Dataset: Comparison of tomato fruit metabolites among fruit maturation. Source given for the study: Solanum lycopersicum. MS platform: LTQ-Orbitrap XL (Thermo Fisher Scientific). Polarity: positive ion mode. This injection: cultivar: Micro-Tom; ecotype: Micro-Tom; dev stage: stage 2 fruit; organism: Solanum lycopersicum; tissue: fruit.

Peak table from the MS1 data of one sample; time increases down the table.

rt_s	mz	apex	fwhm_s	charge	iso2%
776	201.112	6.1e4	17	-	-
776	153.127	4.4e4	20	-	-
776	363.165	4.1e4	10	-	-
778	398.202	4.1e4	10	-	-
781	462.176	2.8e5	12	1	-
781	444.165	1.3e5	10	1	-
781	346.222	4.4e4	353	-	-
781	473.195	4.2e4	12	-	-
783	391.196	1.4e5	10	1	-
783	161.044	8.0e4	14	-	-
783	223.118	7.0e4	14	-	-
783	503.223	6.3e4	12	-	-
783	251.034	6.1e4	15	-	-
783	150.020	4.5e4	19	-	-
783	188.128	3.8e4	12	-	-
785	163.060	3.5e5	14	-	-
785	540.229	4.7e4	12	-	-
786	147.044	2.5e5	12	1	-
786	548.234	1.3e5	10	1	-
786	238.071	1.0e5	14	-	-
786	385.092	8.1e4	26	-	-
786	325.113	7.5e4	26	-	-
786	356.134	6.6e4	12	-	-
786	254.102	6.4e4	26	-	-
788	198.097	2.8e5	14	-	-
788	387.129	1.1e5	14	1	-
788	207.065	1.0e5	12	-	-
788	369.118	8.9e4	14	1	-
788	130.526	6.8e4	44	-	-
788	414.045	6.7e4	26	-	-
788	635.248	5.0e4	12	-	-
788	248.113	4.3e4	42	-	-
790	230.102	1.8e5	14	-	-
790	151.039	4.1e4	26	-	-
793	132.004	5.3e4	265	-	-
793	198.685	4.0e4	33	-	-
795	195.088	2.8e5	109	-	-
795	352.160	1.9e5	13	1	-
795	452.249	1.1e5	13	1	-
795	290.196	7.1e4	16	-	-
795	225.112	6.7e4	14	-	-
795	264.147	6.2e4	14	2	-
797	207.102	1.4e5	13	-	-
797	404.191	1.1e5	13	1	-
797	337.187	1.0e5	13	-	-
797	387.165	9.5e4	11	-	-
797	613.170	4.9e4	20	1	-
797	561.193	3.9e4	13	-	-
799	172.133	4.0e4	26	-	-
799	374.145	3.8e4	15	-	-
801	652.281	2.0e5	13	1	-
801	654.297	8.4e4	13	1	-
801	161.044	8.2e4	11	-	-
801	475.211	6.7e4	17	-	-
801	223.118	6.3e4	11	-	-
801	251.034	5.4e4	24	-	-
802	163.060	3.2e5	11	-	-
802	198.097	2.2e5	11	-	-
802	204.087	2.0e5	11	-	-
802	230.102	1.9e5	11	-	-
802	238.071	1.1e5	11	-	-
802	693.235	4.3e4	15	1	-
804	611.161	1.3e5	11	1	-
804	444.244	4.6e4	11	-	-
804	198.688	3.9e4	44	-	-
806	432.280	5.4e4	13	-	-
808	235.175	4.8e4	26	-	-
808	540.229	4.0e4	15	-	-
808	295.102	3.8e4	15	-	-
810	742.213	2.0e5	13	1	7
812	492.208	2.9e5	13	1	-
812	209.117	5.4e4	15	-	-
814	163.060	2.7e5	7	-	-
814	180.087	1.8e5	7	-	-
814	198.097	1.8e5	7	-	-
814	230.102	1.6e5	7	-	-
814	204.087	1.6e5	7	-	-
814	194.081	9.6e4	7	-	-
814	161.044	6.9e4	7	-	-
814	223.118	5.9e4	7	-	-
814	150.020	4.3e4	7	-	-
816	321.192	1.8e5	11	1	-
817	364.197	5.9e4	15	-	-
817	434.202	4.9e4	13	-	-
819	352.160	5.9e4	13	-	-
819	628.245	5.7e4	11	1	-
823	630.203	5.9e4	13	-	-
823	448.181	5.5e4	13	-	-
825	163.060	2.8e5	7	-	-
825	240.159	2.4e5	20	-	-
825	198.097	1.8e5	7	-	-
825	180.087	1.6e5	7	-	-
825	230.102	1.6e5	7	-	-
825	204.087	1.5e5	7	-	-
825	582.276	1.5e5	22	1	-
825	130.050	1.5e5	7	-	-
825	212.092	6.4e4	9	-	-
825	465.281	5.8e4	20	-	-
825	251.034	5.6e4	9	-	-
825	223.118	5.3e4	7	-	-
827	444.244	5.4e4	13	-	-
827	325.113	5.4e4	7	-	-
829	459.216	1.1e5	11	1	-
829	454.228	4.0e4	13	-	-
830	232.191	3.0e5	11	1	-
830	437.202	1.4e5	10	1	-
830	490.192	1.1e5	11	1	-
830	419.191	1.0e5	13	1	-
830	153.127	9.3e4	13	-	-
830	384.223	6.9e4	11	1	-
830	902.350	6.2e4	11	1	-
830	125.986	6.1e4	44	-	-
830	337.092	6.1e4	13	-	-
830	406.134	5.8e4	13	-	-
832	475.211	5.2e4	14	-	-
834	614.208	3.0e5	12	1	-
834	435.128	8.1e4	14	-	-
834	476.191	8.0e4	12	1	-
834	638.244	6.6e4	12	1	-
834	273.076	5.6e4	12	-	-
834	306.191	4.9e4	547	-	-
836	368.155	1.3e5	14	-	-
836	546.254	9.5e4	12	1	-
836	517.600	8.3e4	12	3	-
838	1020.320	1.1e5	12	1	14
838	841.240	5.7e4	12	1	-
838	1003.293	5.2e4	14	1	-
840	387.129	1.3e5	12	1	-
840	207.065	8.3e4	12	-	-
840	369.118	4.5e4	14	-	-
842	272.270	5.3e4	17	-	-
846	652.281	1.4e5	14	1	-
846	474.176	1.1e5	12	1	-
846	408.259	4.0e4	25	-	-
846	742.213	3.9e4	10	-	-
848	163.060	2.3e5	12	-	-
848	198.097	1.6e5	17	-	-
848	180.087	1.6e5	19	-	-
848	230.102	1.4e5	17	-	-
848	238.071	7.5e4	8	-	-
850	280.995	5.0e4	21	-	-
850	351.203	4.1e4	10	-	-
850	198.682	3.9e4	14	-	-
852	167.013	5.3e4	40	-	-
852	285.158	4.4e4	10	-	-
852	186.956	3.8e4	21	-	-
854	147.031	8.7e4	526	-	-
854	1146.754	5.3e4	84	1	-
854	376.233	4.2e4	222	-	-
856	700.281	1.1e5	11	1	-
856	365.877	8.4e4	10	-	-
856	548.312	6.1e4	13	2	-
858	135.117	1.7e5	13	1	-
858	540.229	4.6e4	15	-	-
858	378.249	4.3e4	15	-	-
858	279.159	3.8e4	47	-	-
860	153.127	1.4e5	13	-	-
860	333.191	1.3e5	15	1	18
860	368.155	1.1e5	15	-	-
860	350.217	9.1e4	35	1	-
860	315.180	7.4e4	15	-	-
860	615.241	7.0e4	9	-	-
860	387.201	5.6e4	13	-	-
860	473.201	5.2e4	11	-	-
861	194.081	1.0e5	47	-	-
861	366.212	8.2e4	15	-	-
861	207.102	7.8e4	13	-	-
861	445.134	6.4e4	11	-	-
861	187.133	6.3e4	13	-	-
861	251.034	6.3e4	59	-	-
861	254.102	6.2e4	29	-	-
861	502.228	5.9e4	11	-	-
861	198.686	4.8e4	18	-	-
861	248.113	4.2e4	29	-	-
863	163.060	2.9e5	29	1	-
863	243.123	2.7e5	13	1	-
863	130.050	1.8e5	29	-	-
863	225.112	1.2e5	15	1	-
863	161.044	7.5e4	29	-	-
863	414.045	5.7e4	29	-	-
863	279.988	5.4e4	47	-	-
863	150.020	5.2e4	29	-	-
863	280.995	5.1e4	31	-	-
863	394.243	4.9e4	15	-	-
863	159.029	4.5e4	27	-	-
865	180.087	1.9e5	29	-	-
865	444.244	8.3e4	13	-	-
865	385.092	7.2e4	29	-	-
865	556.204	4.4e4	13	-	-
867	204.087	1.9e5	29	1	-
867	778.276	6.3e4	11	-	-
867	205.143	4.7e4	13	-	-
869	230.102	1.9e5	29	-	-
869	384.223	9.9e4	11	-	-
869	605.238	8.4e4	9	1	-
869	212.092	7.3e4	33	-	-
869	128.042	4.3e4	51	-	-
870	582.276	7.4e4	24	1	-
870	223.118	5.0e4	29	-	-
874	364.197	9.7e4	20	1	-
